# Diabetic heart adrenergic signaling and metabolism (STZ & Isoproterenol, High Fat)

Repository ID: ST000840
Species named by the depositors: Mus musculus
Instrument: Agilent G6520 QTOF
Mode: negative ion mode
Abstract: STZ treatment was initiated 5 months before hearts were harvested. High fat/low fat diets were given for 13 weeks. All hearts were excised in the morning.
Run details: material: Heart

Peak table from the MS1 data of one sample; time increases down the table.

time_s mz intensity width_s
144 232.923 9.1e2 5
144 671.335 8.6e2 7
144 553.250 8.6e2 8
144 629.291 8.4e2 6
144 481.222 8.0e2 8
144 745.366 7.5e2 4
144 388.143 7.3e2 18
145 94.925 1.5e3 5
145 257.926 1.4e3 3
145 259.920 1.3e3 4
145 132.869 1.2e3 57
145 266.805 1.1e3 4
145 521.226 1.1e3 6
145 225.014 9.7e2 5
145 407.265 8.3e2 7
145 621.292 7.6e2 8
145 470.253 7.1e2 7
146 169.835 7.3e2 32
147 305.082 1.4e3 4
149 153.869 8.7e2 10
151 160.843 1.1e3 53
152 162.840 1.2e3 55
154 111.001 8.5e2 12
155 199.806 1.1e3 73
156 242.177 9.7e2 26
157 393.289 7.2e2 12
158 198.954 9.1e2 14
158 844.946 7.7e2 13
159 233.003 9.2e2 11
160 136.934 1.4e3 62
160 261.056 9.2e2 24
162 413.107 1.3e3 15
163 174.059 6.9e2 16
166 380.978 7.1e2 8
166 260.919 7.0e2 13
166 232.999 8.8e2 9
167 430.979 9.1e2 16
168 375.134 1.4e3 17
169 130.994 8.0e2 25
169 164.838 6.9e2 35
171 163.840 9.3e2 28
175 600.236 7.1e2 24
176 314.911 7.5e2 10
177 407.162 7.0e2 19
178 265.151 7.1e2 9
180 330.920 1.2e3 116
181 312.909 1.3e3 62
181 177.042 1.1e3 34
182 241.074 1.6e3 15
182 465.144 1.1e3 7
182 272.102 8.7e2 16
183 261.058 8.6e2 44
183 257.926 8.6e2 29
183 174.957 7.6e2 40
183 314.906 7.2e2 35
186 173.958 8.0e2 28
186 332.916 7.2e2 13
187 196.906 9.5e2 47
187 326.033 6.8e2 23
189 195.907 1.0e3 82
189 275.104 9.0e2 7
189 174.059 8.6e2 24
189 159.891 7.0e2 8
190 327.033 1.0e3 27
191 479.183 1.0e3 10
191 711.941 9.1e2 104
194 380.976 8.4e2 9
194 120.038 8.2e2 20
194 369.240 7.3e2 14
195 464.271 1.3e3 4
195 329.292 8.1e2 8
195 259.925 7.6e2 15
196 290.062 9.4e2 12
196 233.042 8.9e2 9
196 473.278 8.1e2 9
196 256.238 7.4e2 33
197 286.914 9.6e2 49
197 473.285 8.6e2 10
198 330.971 7.3e2 12
199 339.037 7.1e2 53
200 111.001 1.3e3 9
201 557.332 9.0e2 10
202 513.309 1.5e3 10
202 455.267 1.5e3 9
202 330.976 9.9e2 24
202 499.293 8.5e2 13
202 470.279 7.5e2 11
202 393.289 7.1e2 43
202 487.280 6.9e2 20
202 233.047 6.8e2 7
203 483.300 1.5e3 11
203 557.337 1.0e3 11
203 527.321 8.9e2 12
204 275.106 1.3e3 17
204 134.972 7.4e2 18
204 645.382 7.3e2 10
204 174.957 7.1e2 15
205 193.058 1.3e3 27
205 661.381 8.1e2 13
205 171.139 6.9e2 47
